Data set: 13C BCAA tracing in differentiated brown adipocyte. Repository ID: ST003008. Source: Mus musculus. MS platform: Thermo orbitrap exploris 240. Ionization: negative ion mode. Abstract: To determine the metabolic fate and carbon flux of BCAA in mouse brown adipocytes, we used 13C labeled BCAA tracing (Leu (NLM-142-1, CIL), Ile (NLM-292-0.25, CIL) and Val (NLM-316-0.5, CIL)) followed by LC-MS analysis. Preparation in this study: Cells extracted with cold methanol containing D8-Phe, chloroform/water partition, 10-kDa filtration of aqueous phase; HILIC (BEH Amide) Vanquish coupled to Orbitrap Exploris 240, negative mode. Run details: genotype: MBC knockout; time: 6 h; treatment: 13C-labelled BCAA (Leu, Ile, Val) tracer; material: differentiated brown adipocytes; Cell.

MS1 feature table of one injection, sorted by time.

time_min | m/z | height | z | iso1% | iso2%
2.64 | 247.090 | 1.0e5 | - | - | -
2.64 | 196.091 | 7.8e4 | - | - | -
2.64 | 171.066 | 7.5e4 | - | - | -
2.64 | 426.261 | 6.5e4 | - | - | -
2.64 | 193.035 | 6.5e4 | - | - | -
2.66 | 212.981 | 1.0e6 | 1 | 9 | -
2.66 | 203.074 | 5.3e5 | - | - | -
2.66 | 203.086 | 3.3e5 | - | - | -
2.66 | 322.979 | 2.6e5 | - | - | -
2.66 | 162.940 | 2.2e5 | - | - | -
2.66 | 736.006 | 1.2e5 | - | - | -
2.66 | 255.968 | 1.1e5 | - | - | -
2.66 | 322.047 | 9.8e4 | - | - | -
2.66 | 228.045 | 9.4e4 | - | - | -
2.66 | 253.040 | 9.3e4 | - | - | -
2.66 | 305.136 | 7.2e4 | - | - | -
2.66 | 120.020 | 6.7e4 | - | - | -
2.67 | 223.082 | 4.8e5 | 1 | 15 | -
2.67 | 163.040 | 2.4e5 | - | - | -
2.67 | 384.098 | 1.3e5 | - | - | -
2.67 | 356.171 | 8.2e4 | - | - | -
2.67 | 401.898 | 7.5e4 | - | - | -
2.67 | 234.970 | 7.5e4 | - | - | -
2.67 | 308.063 | 7.0e4 | - | - | -
2.67 | 136.027 | 6.6e4 | - | - | -
2.67 | 411.150 | 6.6e4 | - | - | -
2.69 | 417.003 | 2.8e5 | 1 | 25 | -
2.69 | 289.902 | 1.1e5 | - | - | -
2.69 | 202.098 | 1.1e5 | - | - | -
2.69 | 341.040 | 1.0e5 | - | - | -
2.69 | 499.293 | 1.0e5 | - | - | -
2.69 | 294.179 | 8.1e4 | - | - | -
2.69 | 357.982 | 7.6e4 | - | - | -
2.69 | 202.102 | 6.6e4 | - | - | -
2.69 | 241.040 | 6.4e4 | - | - | -
2.70 | 281.985 | 2.9e5 | - | - | -
2.70 | 267.072 | 2.1e5 | - | - | -
2.70 | 250.057 | 1.2e5 | - | - | -
2.70 | 136.088 | 8.3e4 | - | - | -
2.70 | 392.919 | 7.6e4 | - | - | -
2.70 | 323.198 | 7.0e4 | - | - | -
2.70 | 233.030 | 7.0e4 | - | - | -
2.70 | 527.001 | 6.7e4 | - | - | -
2.72 | 195.088 | 8.7e5 | - | - | -
2.72 | 90.019 | 5.9e5 | - | - | -
2.72 | 131.071 | 3.4e5 | - | - | -
2.72 | 171.043 | 2.0e5 | - | - | -
2.72 | 187.960 | 1.9e5 | - | - | -
2.72 | 285.011 | 1.7e5 | - | - | -
2.72 | 483.273 | 1.6e5 | 1 | 36 | -
2.72 | 308.008 | 1.5e5 | - | - | -
2.72 | 113.991 | 1.5e5 | - | - | -
2.72 | 391.982 | 1.4e5 | - | - | -
2.72 | 215.033 | 1.2e5 | - | - | -
2.72 | 111.947 | 9.4e4 | - | - | -
2.72 | 202.054 | 6.6e4 | - | - | -
2.72 | 297.959 | 6.5e4 | - | - | -
2.73 | 275.968 | 6.4e4 | - | - | -
2.74 | 237.055 | 1.4e5 | - | - | -
2.74 | 214.979 | 9.6e4 | - | - | -
2.74 | 248.080 | 8.5e4 | - | - | -
2.74 | 204.947 | 8.3e4 | - | - | -
2.74 | 103.004 | 6.9e4 | - | - | -
2.74 | 115.999 | 6.5e4 | - | - | -
2.76 | 86.025 | 2.2e5 | - | - | -
2.76 | 112.004 | 1.9e5 | - | - | -
2.76 | 99.009 | 1.8e5 | - | - | -
2.76 | 239.077 | 1.7e5 | - | - | -
2.76 | 87.019 | 1.4e5 | - | - | -
2.76 | 285.119 | 8.9e4 | - | - | -
2.77 | 177.023 | 3.3e5 | - | - | -
2.77 | 105.019 | 2.1e5 | - | - | -
2.77 | 176.002 | 1.1e5 | - | - | -
2.77 | 364.963 | 8.6e4 | - | - | -
2.77 | 212.075 | 6.9e4 | - | - | -
2.77 | 194.007 | 6.5e4 | - | - | -
2.77 | 386.130 | 6.5e4 | - | - | -
2.79 | 84.009 | 4.4e5 | - | - | -
2.79 | 481.257 | 3.2e5 | 1 | 29 | -
2.79 | 127.001 | 2.4e5 | - | - | -
2.79 | 165.078 | 2.1e5 | - | - | -
2.79 | 253.031 | 1.3e5 | - | - | -
2.79 | 154.037 | 9.8e4 | - | - | -
2.79 | 307.067 | 7.8e4 | - | - | -
2.80 | 87.011 | 8.2e5 | 1 | 12 | -
2.80 | 240.036 | 5.5e5 | - | - | -
2.80 | 119.947 | 4.9e5 | - | - | -
2.80 | 266.060 | 3.5e5 | - | - | -
2.80 | 163.040 | 2.2e5 | 1 | 14 | -
2.80 | 300.988 | 1.6e5 | - | - | -
2.80 | 257.015 | 1.5e5 | - | - | -
2.80 | 272.993 | 1.3e5 | - | - | -
2.80 | 304.005 | 7.3e4 | - | - | -
2.80 | 390.853 | 6.2e4 | - | - | -
2.82 | 202.074 | 5.8e5 | - | - | -
2.82 | 184.986 | 1.2e5 | - | - | -
2.82 | 114.995 | 8.7e4 | - | - | -
2.82 | 263.041 | 7.0e4 | - | - | -
2.83 | 294.083 | 7.4e5 | 1 | 16 | -
2.83 | 177.040 | 6.8e5 | - | - | -
